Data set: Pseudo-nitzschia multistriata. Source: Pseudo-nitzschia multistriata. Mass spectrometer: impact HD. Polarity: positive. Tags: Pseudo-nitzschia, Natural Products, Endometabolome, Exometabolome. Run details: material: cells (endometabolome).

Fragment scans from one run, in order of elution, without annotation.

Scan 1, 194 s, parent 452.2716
95.050,4%; 97.067,2%; 107.056,3%; 121.069,4%; 135.087,4%; 149.103,2%; 154.984,5%; 237.204,4%; 280.250,16%; 281.252,3%; 311.245,100%; 312.248,21%

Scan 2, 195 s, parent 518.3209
86.059,5%; 104.073,26%; 105.076,2%; 124.969,8%; 146.955,2%; 184.050,100%; 185.053,7%; 311.246,3%; 457.227,13%; 458.232,3%; 500.311,3%; 518.321,8%

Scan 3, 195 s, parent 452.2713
95.050,5%; 97.066,4%; 107.052,4%; 109.069,4%; 121.069,3%; 123.085,3%; 135.087,7%; 154.983,6%; 172.996,3%; 280.248,19%; 281.252,4%; 311.245,100%; 312.249,28%; 313.248,3%

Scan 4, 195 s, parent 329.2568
81.032,6%; 95.050,14%; 109.068,11%; 111.011,12%; 133.072,11%; 137.031,100%; 138.035,10%; 147.089,6%; 149.107,6%; 170.989,7%; 175.090,7%; 217.176,9%; 235.185,8%; 277.165,10%

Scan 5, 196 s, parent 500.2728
104.073,53%; 119.052,14%; 131.057,16%; 133.074,15%; 147.090,18%; 149.103,14%; 184.048,100%; 185.054,51%; 186.055,52%; 187.058,14%; 311.195,21%; 329.203,17%; 361.266,48%; 494.322,14%

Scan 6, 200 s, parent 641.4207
121.070,33%; 145.073,34%; 149.068,38%; 157.075,55%; 159.090,39%; 165.066,74%; 171.092,36%; 183.093,31%; 203.121,60%; 215.123,40%; 221.134,85%; 549.356,100%; 550.360,45%; 641.422,99%

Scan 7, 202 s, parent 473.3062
81.031,14%; 84.991,28%; 91.003,26%; 95.050,23%; 96.993,45%; 97.066,18%; 121.070,32%; 127.007,37%; 135.088,39%; 149.106,14%; 219.190,22%; 237.203,38%; 311.245,100%; 312.248,24%

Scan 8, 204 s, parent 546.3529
86.059,4%; 104.073,18%; 124.969,10%; 184.050,100%; 185.054,8%; 528.342,4%; 546.351,9%

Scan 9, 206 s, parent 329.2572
79.016,24%; 94.981,32%; 95.050,32%; 97.066,10%; 98.949,100%; 120.982,14%; 121.071,28%; 135.089,12%; 149.105,12%; 152.976,12%; 154.991,15%; 170.988,47%; 171.990,11%; 289.140,13%

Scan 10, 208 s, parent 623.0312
289.930,6%; 331.942,8%; 333.939,5%; 351.949,8%; 393.962,22%; 413.969,12%; 415.965,11%; 455.981,18%; 475.990,18%; 477.984,33%; 540.004,86%; 541.006,12%; 558.016,27%; 623.032,100%

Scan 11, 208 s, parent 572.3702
104.073,16%; 124.968,6%; 184.050,100%; 185.056,11%; 217.173,5%; 235.188,6%; 236.190,4%; 288.981,4%; 311.245,9%; 349.224,12%; 554.360,4%; 569.440,4%; 570.459,3%; 572.367,8%

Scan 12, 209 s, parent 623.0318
331.943,14%; 351.950,8%; 393.961,20%; 413.968,12%; 415.965,10%; 455.982,15%; 475.990,19%; 477.984,33%; 540.002,89%; 541.008,11%; 558.015,28%; 559.019,5%; 607.254,5%; 623.031,100%

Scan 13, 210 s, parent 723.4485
109.068,12%; 124.969,4%; 145.074,6%; 149.068,5%; 173.073,4%; 184.050,100%; 185.054,7%; 215.124,4%; 311.246,4%; 440.287,5%; 548.476,8%; 549.486,8%; 580.163,3%; 721.396,17%

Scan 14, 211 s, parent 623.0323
289.928,8%; 331.943,9%; 351.948,12%; 393.961,25%; 413.969,16%; 415.963,14%; 455.981,21%; 457.975,9%; 475.988,22%; 477.984,35%; 540.003,98%; 541.005,12%; 558.015,36%; 623.032,100%

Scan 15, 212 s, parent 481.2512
81.032,5%; 95.051,7%; 98.950,7%; 109.068,14%; 123.087,7%; 135.087,6%; 137.105,7%; 149.104,5%; 154.984,20%; 172.996,11%; 235.186,6%; 309.230,100%; 310.233,17%; 311.245,5%

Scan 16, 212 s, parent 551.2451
98.951,6%; 104.074,10%; 135.087,11%; 154.983,24%; 184.050,46%; 185.054,5%; 230.973,6%; 248.988,12%; 281.000,6%; 311.245,13%; 325.223,100%; 326.225,14%; 548.365,8%; 549.376,6%

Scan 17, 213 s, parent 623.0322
289.929,8%; 331.942,14%; 393.963,17%; 413.970,14%; 415.963,14%; 455.982,17%; 457.977,7%; 475.990,22%; 477.984,33%; 540.003,97%; 541.006,12%; 558.015,36%; 591.223,7%; 623.033,100%

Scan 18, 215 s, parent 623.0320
331.943,11%; 351.948,7%; 353.945,5%; 393.962,20%; 413.969,17%; 415.967,11%; 455.981,14%; 475.989,22%; 477.986,30%; 478.983,5%; 540.003,85%; 541.004,10%; 558.015,30%; 623.033,100%

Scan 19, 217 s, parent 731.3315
184.050,100%; 185.053,6%; 516.212,7%; 548.237,6%; 575.228,10%; 579.259,8%; 580.266,18%; 581.269,8%; 607.255,8%; 635.251,46%; 636.255,21%; 637.256,6%; 667.277,15%; 668.282,7%

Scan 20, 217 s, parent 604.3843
87.007,8%; 121.034,11%; 161.033,4%; 161.070,2%; 163.049,22%; 164.052,2%; 177.103,100%; 178.107,14%; 207.081,46%; 208.084,6%; 217.102,7%; 219.117,16%; 263.149,47%; 264.151,12%

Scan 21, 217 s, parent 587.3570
87.007,11%; 121.035,14%; 163.050,19%; 177.104,100%; 178.108,16%; 207.081,28%; 217.101,20%; 219.117,12%; 263.148,26%; 455.217,8%; 483.213,13%; 511.216,16%; 527.206,10%; 543.236,10%

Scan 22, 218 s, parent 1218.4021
532.173,36%; 533.175,30%; 534.176,13%; 549.175,100%; 550.178,66%; 551.177,32%; 567.183,13%; 591.185,37%; 592.190,21%; 593.188,10%; 609.197,59%; 610.202,31%; 611.200,14%; 627.207,18%

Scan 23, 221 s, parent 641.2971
170.989,19%; 537.246,52%; 551.260,19%; 565.242,35%; 569.274,57%; 579.258,31%; 597.270,100%; 598.276,37%; 599.283,19%; 607.252,43%; 611.285,21%; 622.271,17%; 623.287,18%; 639.281,31%

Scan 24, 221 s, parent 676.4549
109.068,5%; 124.969,4%; 184.050,100%; 185.052,6%; 267.135,4%; 595.254,11%; 596.256,6%; 615.244,5%; 616.245,3%; 617.237,15%; 618.237,4%; 631.276,5%; 673.297,3%; 676.454,5%

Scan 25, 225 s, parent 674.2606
184.050,4%; 513.174,10%; 514.177,5%; 595.255,3%; 600.222,5%; 601.224,3%; 615.245,100%; 616.248,48%; 617.245,26%; 618.246,7%; 629.261,8%; 630.265,5%; 671.276,6%; 672.284,3%

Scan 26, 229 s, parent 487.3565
95.052,3%; 97.064,2%; 111.050,2%; 123.051,1%; 170.996,2%; 200.089,1%; 220.193,1%; 238.207,2%; 311.244,8%; 312.248,19%; 313.253,4%; 431.346,1%; 485.337,3%; 487.356,100%

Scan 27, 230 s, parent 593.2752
432.226,2%; 447.212,4%; 460.221,2%; 461.228,1%; 473.226,1%; 491.239,15%; 492.242,5%; 519.236,40%; 520.241,20%; 521.246,5%; 533.252,1%; 575.263,2%; 591.261,1%; 593.274,100%

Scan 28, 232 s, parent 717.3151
511.266,19%; 555.258,18%; 582.247,17%; 597.271,24%; 598.279,30%; 599.280,18%; 625.267,36%; 667.275,18%; 683.304,31%; 685.292,35%; 686.291,16%; 699.306,47%; 700.310,21%; 717.315,100%

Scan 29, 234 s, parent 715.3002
565.241,11%; 581.237,29%; 582.236,11%; 595.264,10%; 596.260,32%; 597.263,15%; 641.258,11%; 655.274,18%; 656.285,12%; 668.282,12%; 683.307,100%; 684.314,43%; 685.308,22%; 715.300,52%

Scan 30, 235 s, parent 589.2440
460.221,2%; 471.212,2%; 472.222,2%; 473.227,3%; 485.228,9%; 486.233,3%; 487.245,5%; 505.219,2%; 529.221,14%; 530.226,12%; 531.236,12%; 532.243,8%; 533.252,21%; 589.244,100%

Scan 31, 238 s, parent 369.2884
124.989,4%; 137.030,3%; 266.985,4%; 284.997,15%; 285.999,6%; 299.047,5%; 369.287,100%

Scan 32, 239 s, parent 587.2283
455.217,7%; 456.223,4%; 481.196,4%; 482.206,7%; 483.213,16%; 484.218,10%; 500.216,5%; 511.209,17%; 512.211,7%; 527.204,12%; 528.207,5%; 543.237,14%; 544.240,6%; 587.228,100%

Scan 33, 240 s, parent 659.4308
109.068,100%; 119.053,36%; 133.073,26%; 135.051,36%; 147.052,44%; 149.069,60%; 157.074,41%; 159.091,33%; 161.070,34%; 195.094,39%; 197.111,34%; 211.126,45%; 213.109,28%; 215.123,34%

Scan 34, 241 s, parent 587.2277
455.219,9%; 456.221,7%; 481.198,5%; 482.204,5%; 483.214,12%; 484.225,7%; 511.208,16%; 512.213,10%; 527.203,17%; 528.210,6%; 533.253,27%; 543.236,16%; 544.239,5%; 587.228,100%

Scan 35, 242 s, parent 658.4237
510.258,29%; 511.265,36%; 521.251,23%; 537.248,74%; 538.252,50%; 553.278,30%; 581.275,44%; 582.277,23%; 597.270,85%; 598.275,52%; 613.302,100%; 614.305,38%; 625.266,69%; 626.270,25%

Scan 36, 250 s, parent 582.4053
119.054,65%; 143.057,58%; 145.073,79%; 157.075,100%; 171.092,69%; 173.107,56%; 183.093,55%; 195.094,66%; 197.110,84%; 209.112,81%; 221.113,56%; 247.129,53%; 261.146,56%; 487.316,58%

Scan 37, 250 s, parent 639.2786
465.218,9%; 479.240,25%; 480.246,9%; 519.235,10%; 551.261,28%; 552.268,26%; 565.278,18%; 566.286,100%; 567.287,31%; 579.295,68%; 580.300,30%; 581.272,9%; 581.301,10%; 621.271,16%

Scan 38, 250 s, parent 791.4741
86.060,2%; 133.055,2%; 184.050,22%; 194.979,6%; 255.116,2%; 311.244,26%; 312.251,2%; 313.268,2%; 411.258,3%; 449.279,2%; 467.292,6%; 489.241,5%; 613.417,3%; 791.475,100%

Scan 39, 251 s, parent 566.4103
119.054,100%; 133.071,81%; 143.057,60%; 145.073,84%; 157.074,89%; 159.090,73%; 171.092,58%; 173.108,72%; 175.123,61%; 183.093,66%; 195.094,64%; 207.095,62%; 209.111,70%; 235.130,62%

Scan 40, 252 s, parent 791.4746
86.058,2%; 184.051,8%; 231.160,2%; 305.195,4%; 311.247,5%; 359.246,4%; 467.270,2%; 489.243,28%; 490.243,6%; 543.285,12%; 544.292,3%; 607.287,3%; 608.294,4%; 791.475,100%

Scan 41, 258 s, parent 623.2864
333.943,11%; 373.953,11%; 393.966,24%; 415.961,12%; 455.984,19%; 475.986,26%; 477.983,41%; 540.005,100%; 541.007,12%; 558.015,47%; 564.267,25%; 565.273,19%; 605.274,14%; 623.286,60%

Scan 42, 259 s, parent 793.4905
177.093,1%; 184.047,4%; 194.980,4%; 311.246,20%; 312.248,4%; 411.259,4%; 449.280,1%; 467.286,1%; 545.308,2%; 607.291,2%; 608.296,5%; 791.475,3%; 791.536,1%; 793.491,100%

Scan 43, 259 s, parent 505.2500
176.968,40%; 179.041,8%; 194.981,100%; 195.983,10%; 269.026,20%; 311.245,70%; 312.250,14%; 351.242,7%; 413.201,11%; 431.212,8%; 487.236,7%; 503.284,9%; 503.348,11%; 505.250,55%

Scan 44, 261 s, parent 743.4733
137.027,7%; 146.953,13%; 184.050,47%; 185.050,7%; 193.061,5%; 194.983,22%; 237.210,7%; 387.193,8%; 491.255,6%; 564.422,6%; 683.554,6%; 743.474,100%

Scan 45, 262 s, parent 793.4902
135.086,2%; 184.050,5%; 194.980,3%; 307.214,3%; 311.243,8%; 312.246,2%; 467.291,2%; 469.271,2%; 491.255,26%; 492.262,6%; 493.264,2%; 543.291,11%; 544.297,4%; 793.489,100%

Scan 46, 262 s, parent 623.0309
289.927,7%; 290.911,8%; 331.940,14%; 393.961,19%; 413.973,9%; 415.965,12%; 455.982,20%; 475.988,27%; 477.984,29%; 540.003,97%; 545.248,10%; 558.012,31%; 621.306,19%; 623.031,100%

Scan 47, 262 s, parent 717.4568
123.012,2%; 151.048,2%; 184.049,13%; 185.057,2%; 194.984,2%; 211.073,2%; 305.198,5%; 469.271,9%; 470.274,5%; 489.240,38%; 490.250,7%; 715.455,2%; 715.534,3%; 717.456,100%

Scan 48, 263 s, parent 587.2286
123.008,7%; 285.224,13%; 311.138,10%; 455.224,8%; 456.224,9%; 483.210,20%; 484.218,16%; 499.207,9%; 511.209,20%; 512.212,9%; 527.200,11%; 528.208,7%; 543.234,29%; 587.226,100%

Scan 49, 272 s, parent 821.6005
109.066,2%; 146.953,9%; 184.049,27%; 251.107,2%; 323.185,2%; 496.292,2%; 619.467,2%; 641.456,12%; 642.470,2%; 765.442,5%; 819.405,2%; 819.583,2%; 819.638,4%; 821.599,100%

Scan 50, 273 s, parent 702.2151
167.030,14%; 223.044,46%; 225.024,18%; 284.995,38%; 299.048,68%; 300.049,16%; 355.059,100%; 356.060,36%; 357.058,23%; 359.018,58%; 360.019,18%; 361.017,12%; 371.092,20%; 429.082,19%

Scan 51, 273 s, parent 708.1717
223.045,21%; 284.996,15%; 299.045,18%; 300.051,15%; 301.048,19%; 302.046,14%; 356.059,32%; 357.060,42%; 358.058,25%; 360.017,18%; 361.015,26%; 362.017,18%; 705.495,15%; 708.172,100%

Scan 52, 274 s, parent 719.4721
93.033,2%; 149.106,2%; 184.050,3%; 211.188,2%; 285.224,2%; 469.271,13%; 470.274,3%; 491.257,25%; 492.260,7%; 495.257,2%; 548.466,2%; 551.323,4%; 607.390,2%; 719.472,100%

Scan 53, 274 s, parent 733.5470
95.050,6%; 121.070,6%; 124.972,4%; 145.073,4%; 184.049,100%; 185.053,8%; 237.199,6%; 280.249,4%; 311.245,36%; 312.253,5%; 595.472,58%; 596.474,13%; 730.541,4%; 733.545,49%

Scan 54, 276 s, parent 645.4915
212.987,4%; 433.302,3%; 587.494,3%; 589.310,5%; 643.452,3%; 643.516,8%; 645.493,100%

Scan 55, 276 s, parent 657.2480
519.439,7%; 520.238,5%; 551.214,8%; 552.213,14%; 553.216,11%; 592.266,5%; 593.267,11%; 594.261,20%; 595.257,5%; 596.261,5%; 606.281,8%; 607.292,18%; 654.284,100%; 655.286,52%

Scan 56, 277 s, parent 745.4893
146.955,9%; 177.067,8%; 184.050,100%; 185.058,10%; 194.981,35%; 389.254,6%; 491.253,24%; 492.266,9%; 565.418,20%; 627.525,6%; 690.419,6%; 743.421,7%; 743.570,7%; 745.489,91%

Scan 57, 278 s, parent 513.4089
124.058,6%; 125.079,6%; 195.078,8%; 363.168,10%; 511.281,8%; 511.392,5%; 513.411,100%

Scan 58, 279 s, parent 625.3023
463.207,19%; 475.207,9%; 490.232,8%; 491.205,22%; 492.206,10%; 540.003,7%; 551.263,91%; 552.266,28%; 578.252,41%; 579.253,17%; 593.275,15%; 622.029,48%; 623.032,16%; 625.303,100%

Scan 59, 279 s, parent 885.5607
286.230,1%; 311.246,2%; 312.247,1%; 347.087,1%; 495.292,1%; 521.455,1%; 579.218,1%; 631.336,4%; 632.333,1%; 657.347,7%; 658.349,3%; 723.504,3%; 724.500,1%; 885.560,100%

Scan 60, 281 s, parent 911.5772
311.247,3%; 312.248,1%; 460.186,1%; 495.287,1%; 520.236,1%; 591.258,1%; 593.275,1%; 609.273,1%; 657.345,10%; 658.348,5%; 749.521,2%; 909.486,1%; 909.553,1%; 911.578,100%
